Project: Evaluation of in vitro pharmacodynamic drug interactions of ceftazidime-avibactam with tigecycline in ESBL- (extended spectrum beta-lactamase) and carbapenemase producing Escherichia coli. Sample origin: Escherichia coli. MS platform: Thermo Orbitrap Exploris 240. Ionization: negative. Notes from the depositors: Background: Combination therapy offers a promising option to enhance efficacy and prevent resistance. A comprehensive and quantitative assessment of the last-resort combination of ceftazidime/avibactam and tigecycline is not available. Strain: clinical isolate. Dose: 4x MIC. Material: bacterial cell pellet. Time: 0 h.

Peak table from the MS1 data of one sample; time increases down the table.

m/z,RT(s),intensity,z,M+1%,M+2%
133.0521,265,1.5e5,-,-,-
85.0296,265,1.5e5,-,-,-
186.0787,265,1.4e5,-,-,-
65.9986,265,1.4e5,-,-,-
82.0299,265,1.4e5,-,-,-
194.9739,265,1.4e5,-,-,-
159.0678,265,1.4e5,-,-,-
105.0459,265,1.4e5,-,-,-
148.0518,265,1.2e5,-,-,-
121.0521,265,1.1e5,-,-,-
122.0361,265,1.1e5,-,-,-
110.0361,265,1.1e5,-,-,-
136.0518,265,1.1e5,-,-,-
163.0628,265,1.1e5,-,-,-
116.0256,265,9.9e4,-,-,-
134.0725,265,9.8e4,-,-,-
150.0675,265,9.5e4,-,-,-
144.0569,265,9.2e4,-,-,-
134.0362,265,9.0e4,-,-,-
67.0302,265,8.8e4,-,-,-
138.0674,265,8.8e4,-,-,-
173.0834,265,8.8e4,-,-,-
61.0182,267,2.0e6,-,-,-
132.8680,267,1.2e6,-,-,-
208.9348,267,9.5e4,-,-,-
179.0383,268,1.1e5,-,-,-
137.1047,269,1.5e6,-,-,-
106.0412,269,1.9e6,-,-,-
83.0252,269,8.8e5,-,-,-
65.0146,269,5.7e5,-,-,-
145.0522,269,1.2e5,-,-,-
136.8634,270,3.3e5,-,-,-
179.0383,271,1.0e5,-,-,-
261.1246,272,9.1e5,-,-,-
241.1196,272,3.2e5,1,13,-
259.0759,273,2.7e5,-,-,-
171.0679,274,1.5e5,-,-,-
262.1279,274,1.3e5,-,-,-
194.9739,274,1.3e5,-,-,-
179.0383,276,1.1e5,-,-,-
136.8634,277,3.5e5,-,-,-
61.0181,278,2.0e6,-,-,-
132.8680,278,1.4e6,-,-,-
170.8334,278,8.4e5,-,-,-
172.8304,278,3.9e5,-,-,-
180.9237,279,4.0e5,-,-,-
174.8293,279,1.7e5,-,-,-
168.8365,279,5.9e5,-,-,-
65.0146,280,3.4e5,-,-,-
197.8523,281,4.6e5,-,-,-
247.8432,281,1.1e5,-,-,-
61.0182,281,2.0e6,-,-,-
172.8322,281,1.2e5,-,-,-
245.8451,281,1.1e5,-,-,-
182.9217,282,1.5e5,-,-,-
179.0383,282,1.1e5,-,-,-
73.0296,283,7.2e5,-,-,-
195.8554,283,3.7e5,-,-,-
199.8492,283,1.1e5,-,-,-
221.8007,284,3.1e5,-,-,-
115.0402,284,2.4e5,-,-,-
225.7960,284,1.9e5,-,-,-
61.0183,284,2.0e6,-,-,-
136.8633,284,3.5e5,-,-,-
106.0412,285,8.3e5,-,-,-
65.0146,285,3.8e5,-,-,-
169.0887,285,2.1e5,-,-,-
61.0181,286,2.0e6,-,-,-
132.8680,286,1.6e6,-,-,-
73.0296,286,8.8e5,-,-,-
115.0402,286,3.1e5,-,-,-
61.0182,287,1.9e6,-,-,-
179.0382,287,9.8e4,-,-,-
106.0411,289,9.2e5,-,-,-
73.0295,290,9.1e5,-,-,-
235.0199,290,9.6e4,-,-,-
123.9022,291,5.0e5,-,-,-
170.0864,292,2.0e5,-,-,-
359.0976,292,1.4e5,-,-,-
133.0157,292,9.7e4,-,-,-
73.0296,293,8.1e5,-,-,-
153.0654,293,7.8e5,-,-,-
155.0019,293,2.8e5,-,-,-
222.0443,293,9.8e4,-,-,-
169.0886,293,1.1e6,-,-,-
343.1235,293,2.3e5,1,8,-
268.1780,293,1.5e5,1,17,-
241.1195,293,1.5e5,-,-,-
321.1414,294,8.8e4,-,-,-
136.8633,294,4.1e5,-,-,-
282.2521,294,1.3e5,-,-,-
170.0851,294,1.2e5,-,-,-
132.8680,295,1.6e6,-,-,-
171.0953,295,1.2e6,-,-,-
170.1217,296,1.8e5,-,-,-
169.0887,296,1.5e6,-,-,-
346.0543,296,1.4e5,-,-,-
103.0402,296,1.1e5,-,-,-
134.8651,297,9.1e5,-,-,-
363.1734,297,5.1e5,1,8,-
136.8634,297,4.7e5,-,-,-
376.1535,297,2.5e5,1,15,-
357.1533,297,1.8e5,1,15,-
246.0749,297,9.7e4,-,-,-
171.0953,298,1.5e6,1,2,-
153.0655,298,1.4e6,1,5,-
252.0950,298,5.3e5,-,-,-
134.8663,298,5.2e5,-,-,-
255.0695,298,4.5e5,-,-,-
379.1474,298,3.6e5,1,7,-
147.0453,298,2.6e5,-,-,-
344.0575,298,2.5e5,-,-,-
147.0664,298,1.2e5,-,-,-
308.1268,298,1.1e5,-,-,-
132.8680,298,1.8e6,-,-,-
141.0172,298,1.0e6,-,-,-
373.1272,298,1.1e5,-,-,-
268.0690,299,2.7e5,-,-,-
346.0273,299,1.4e5,-,-,-
356.1720,299,3.0e5,-,-,-
170.0625,299,1.8e5,-,-,-
648.3388,299,1.5e5,1,38,-
299.9357,299,9.2e4,-,-,-
227.1039,300,9.8e5,1,12,-
303.9589,300,4.0e5,1,4,-
271.0435,300,9.8e4,-,-,-
305.9558,301,4.7e5,1,9,47
290.0996,301,2.9e5,1,12,-
309.9516,301,1.2e5,-,-,-
355.1880,301,1.1e5,1,21,-
228.0506,301,8.8e4,-,-,-
330.9780,301,8.8e4,-,-,-
106.0412,301,4.6e5,1,8,-
83.0252,301,3.8e5,-,-,-
73.0296,302,7.5e5,-,-,-
61.0182,304,2.1e6,-,-,-
73.0296,305,7.7e5,-,-,-
136.8633,305,3.1e5,-,-,-
170.0880,305,9.7e4,-,-,-
330.1858,306,1.2e5,-,-,-
243.0624,308,4.3e5,1,9,-
267.2331,309,3.4e5,-,-,-
137.1010,309,1.1e5,-,-,-
306.0580,309,9.4e4,-,-,-
137.0834,311,9.2e4,-,-,-
235.9537,311,1.2e5,-,-,-
313.0667,311,9.5e4,-,-,-
61.0182,312,2.2e6,-,-,-
281.2487,312,6.5e5,-,-,-
297.1984,312,2.3e5,-,-,-
131.0909,313,6.1e5,1,3,-
343.1661,313,2.3e5,-,-,-
272.9685,313,1.8e5,-,-,-
265.9514,313,1.0e5,-,-,-
313.9311,313,9.0e4,-,-,-
136.1013,313,8.1e5,-,-,-
235.0817,313,2.8e5,-,-,-
231.1352,313,2.5e5,-,-,-
306.1552,313,1.4e5,-,-,-
313.1725,313,1.3e5,-,-,-
215.0651,313,9.4e4,-,-,-
233.0925,313,9.4e4,-,-,-
61.0183,314,2.1e6,-,-,-
212.0906,314,3.4e5,1,9,-
270.9715,314,1.5e5,-,-,-
179.0383,314,1.2e5,-,-,-
319.0605,314,1.1e5,-,-,-
295.0938,314,9.5e4,-,-,-
274.9662,314,8.7e4,-,-,-
219.1077,314,6.7e5,-,-,-
290.1813,314,2.3e5,-,-,-
228.0646,314,1.3e5,-,-,-
336.1488,314,1.2e5,-,-,-
311.0700,314,8.9e4,-,-,-
170.8334,315,1.0e6,-,-,-
65.0146,315,3.7e5,-,-,-
279.1163,315,1.4e5,-,-,-
130.0892,316,1.6e5,-,-,-
137.1081,316,1.5e5,-,-,-
73.0296,317,6.1e5,-,-,-
136.8634,317,3.6e5,-,-,-
164.0580,319,1.5e5,-,-,-
61.0183,320,2.0e6,-,-,-
209.9492,321,1.0e5,-,-,-
195.8554,322,1.4e6,-,-,-
199.8493,323,4.4e5,1,17,-
61.0182,324,2.0e6,-,-,-
174.8273,324,1.1e5,-,-,-
224.8713,325,1.7e5,-,-,-
176.8263,326,9.1e4,-,-,-
197.8524,326,1.9e6,1,6,15
195.8554,326,1.5e6,-,-,-
156.9911,326,4.4e5,-,-,-
201.8484,326,3.0e5,-,-,-
222.8744,326,2.0e5,-,-,-
89.0245,327,3.8e5,1,4,-
242.0785,327,3.6e5,1,9,-
136.8633,327,3.4e5,-,-,-
61.0182,328,2.1e6,-,-,-
174.8293,328,2.4e5,-,-,-
247.8432,329,1.3e5,-,-,-
245.8451,329,1.1e5,-,-,-
274.0934,329,8.5e5,1,12,-
337.0893,329,6.0e5,1,11,-
159.8870,329,9.8e4,-,-,-
132.8680,330,1.4e6,-,-,-
136.8634,330,3.6e5,-,-,-
227.1403,331,1.0e6,1,12,-
83.0252,334,3.3e5,1,4,-
106.0412,334,2.8e5,-,-,-
170.8334,334,1.2e6,-,-,-
155.0100,336,2.1e5,-,-,-
61.0183,336,1.9e6,-,-,-
195.8554,338,1.3e6,-,-,-
137.1009,339,1.4e5,-,-,-
136.1077,339,1.2e5,-,-,-
168.8365,339,8.2e5,-,-,-
239.9876,339,1.0e5,-,-,-
172.8304,340,5.8e5,1,13,-
155.0100,340,4.0e5,1,7,-
172.8322,340,1.7e5,-,-,-
212.0906,340,1.6e5,-,-,-
219.1077,341,6.7e5,-,-,-
222.0823,341,2.3e5,-,-,-
272.9685,341,1.9e5,-,-,-
270.9715,341,1.7e5,-,-,-
297.1984,341,1.6e5,-,-,-
319.0605,341,1.3e5,-,-,-
313.1725,341,1.3e5,-,-,-
101.0245,341,1.1e5,-,-,-
274.9661,341,9.0e4,-,-,-
61.0182,341,2.1e6,-,-,-
132.8680,341,1.4e6,-,-,-
136.1013,341,7.6e5,1,18,5
235.0817,341,3.0e5,-,-,-
343.1661,341,1.4e5,-,-,-
111.0201,342,3.6e5,-,-,-
279.1163,342,1.4e5,-,-,-
137.1084,343,1.1e5,-,-,-
162.9401,343,9.6e4,-,-,-
170.0920,344,8.4e5,-,-,-
283.0785,344,1.6e5,1,10,-
179.0383,344,1.2e5,-,-,-
156.9910,344,4.8e5,-,-,-
136.8634,348,4.4e5,-,-,-
296.0738,348,5.0e5,1,10,-
132.8680,349,1.8e6,-,-,-
73.0296,349,5.1e5,-,-,-
225.0883,349,1.6e5,1,14,-
249.0917,349,1.3e5,1,12,-
180.9238,349,6.6e5,1,4,40
83.0252,349,3.8e5,-,-,-
269.0548,349,1.6e5,1,12,36
147.0664,349,1.2e5,-,-,-
155.8744,349,1.1e5,-,-,-
201.1247,349,9.3e4,1,13,-
184.9190,350,9.0e4,-,-,-
170.0921,352,8.0e5,-,-,-
163.9085,353,1.2e5,-,-,-
223.7985,353,9.4e5,-,-,-
233.0781,353,4.4e5,1,11,-
143.0464,353,1.4e5,-,-,-
179.0383,353,9.3e4,-,-,-
89.0245,354,7.2e5,-,-,-
213.1247,355,2.3e5,-,-,-
61.0181,355,2.0e6,-,-,-
170.0920,356,7.5e5,-,-,-
132.8680,358,1.6e6,-,-,-
123.9022,358,4.4e5,-,-,-
102.0562,358,3.0e5,1,4,-
162.0774,358,1.6e5,-,-,-
227.1039,358,1.2e5,1,13,-
234.9760,358,3.7e5,-,-,-
179.0383,358,9.7e4,-,-,-
139.8972,359,1.5e5,-,-,-
136.8634,360,4.3e5,-,-,-
179.0383,360,9.2e4,-,-,-
227.7938,361,1.2e5,-,-,-
170.0920,361,6.9e5,-,-,-
73.0296,361,4.7e5,-,-,-
221.8007,362,7.5e5,1,1,-
225.7960,362,4.7e5,-,-,-
132.8680,363,1.8e6,-,-,-
201.0257,363,1.2e6,-,-,-
217.0032,363,6.5e5,-,-,-
187.1090,363,5.5e5,1,10,-
217.1195,363,5.2e5,1,10,-
180.9237,363,4.6e5,-,-,-
136.8634,363,4.3e5,-,-,-
235.9738,363,3.1e5,-,-,-
176.8174,363,2.3e5,-,-,-
203.0233,363,1.5e5,-,-,-
61.0182,365,1.9e6,-,-,-
240.9698,365,8.8e5,-,-,-
244.9654,365,3.2e5,-,-,-
236.9714,365,1.5e5,-,-,-
231.9787,365,9.9e4,-,-,-
61.0182,366,2.1e6,-,-,-
78.9189,366,1.7e5,-,-,-
195.8554,367,8.5e5,-,-,-
148.0440,367,3.9e5,-,-,-
80.9169,367,2.2e5,-,-,-
202.0265,367,1.3e5,-,-,-
265.7501,367,1.3e5,-,-,-
242.9666,367,4.6e5,1,14,-
267.7482,367,2.6e5,-,-,-
167.8518,368,2.6e5,-,-,-
269.7461,368,2.0e5,-,-,-
80.9169,368,3.5e5,-,-,-
78.9190,368,3.2e5,-,-,-
182.8107,368,2.1e5,-,-,-
222.7650,369,1.9e6,-,-,-
260.7306,369,1.2e6,1,6,54
241.8024,369,9.6e5,1,5,65
258.7331,369,9.5e5,1,4,-
239.8049,369,5.4e5,-,-,-
169.8498,369,4.1e5,-,-,-
256.7354,369,3.8e5,-,-,-
226.7611,369,3.0e5,-,-,-
245.7982,369,2.6e5,-,-,-
264.7264,369,2.1e5,-,-,-
287.7497,369,1.7e5,-,-,-
304.6806,369,1.7e5,-,-,-
285.7520,369,1.5e5,-,-,-
306.6783,369,1.3e5,-,-,-
171.8479,369,1.2e5,-,-,-
212.7859,370,1.4e6,-,-,-
224.7630,370,1.4e6,-,-,-
220.7670,370,7.6e5,-,-,-
218.7783,370,7.4e5,1,13,40
331.8742,370,2.6e5,-,-,-
302.6827,370,1.3e5,-,-,-
289.7476,370,8.7e4,-,-,-
180.8131,370,9.5e5,-,-,-
333.8718,370,4.5e5,1,7,81
337.8675,370,1.4e5,-,-,-
327.8579,370,1.0e5,-,-,-
176.8175,371,1.7e6,-,-,-
282.0845,372,2.1e6,1,10,-
61.0182,372,2.0e6,-,-,-
154.0604,373,1.5e5,-,-,-
345.0805,373,1.5e5,-,-,-
136.8633,374,5.7e5,-,-,-
172.8323,374,4.1e5,-,-,-
149.0472,374,1.3e5,-,-,-
179.0383,374,1.1e5,-,-,-
105.0510,375,9.5e4,-,-,-
407.0132,375,9.1e4,-,-,-
150.0398,375,9.0e4,-,-,-
289.9216,375,1.7e6,1,8,48
287.9246,375,1.4e6,-,-,-
236.0608,375,5.0e5,-,-,-
283.9077,375,3.7e5,1,8,44
356.1721,375,1.6e5,1,25,-
291.0988,375,1.3e5,-,-,-
409.0101,375,1.2e5,-,-,-
296.0693,375,1.2e5,1,15,-
230.0470,375,1.0e5,-,-,-
132.8680,376,2.2e6,-,-,-
61.0182,376,2.1e6,-,-,-
148.0439,376,2.0e6,-,-,-
239.0353,376,3.9e5,-,-,-
293.9173,376,3.2e5,-,-,-
314.9437,376,1.3e5,-,-,-
316.9405,376,1.1e5,-,-,-
162.9401,376,9.6e4,-,-,-
194.8779,376,9.1e4,-,-,-
136.8634,377,5.4e5,-,-,-
156.0536,377,4.6e5,-,-,-
153.0544,377,4.3e5,-,-,-
281.9107,377,2.9e5,-,-,-
331.1047,377,2.6e5,-,-,-
252.0348,377,2.2e5,-,-,-
212.0164,377,1.3e5,-,-,-
255.0093,377,9.8e4,-,-,-
153.0607,377,1.8e5,-,-,-
347.0788,377,1.6e5,-,-,-
325.0909,377,1.0e5,-,-,-
233.0215,377,9.1e4,-,-,-
281.0992,378,2.0e6,1,9,1
254.0803,378,1.5e5,-,-,-
473.0556,378,9.9e4,-,-,-
88.0405,378,9.5e4,-,-,-
106.0412,378,4.2e5,-,-,-
437.2146,378,1.6e5,1,27,-
357.9633,378,9.1e4,-,-,-
353.9678,379,4.2e5,1,14,56
351.9708,380,3.6e5,1,9,-
195.8554,380,1.8e6,-,-,-
170.8290,382,1.0e5,-,-,-
89.0245,384,8.5e5,-,-,-
73.0296,385,5.2e5,-,-,-
155.0019,385,2.6e5,-,-,-
203.8452,385,9.7e4,-,-,-
132.8680,388,1.5e6,-,-,-
201.8484,388,5.8e5,-,-,-
156.9911,388,5.6e5,-,-,-
173.8314,388,4.9e5,1,2,33
179.0383,388,1.0e5,-,-,-
61.0182,389,2.1e6,-,-,-
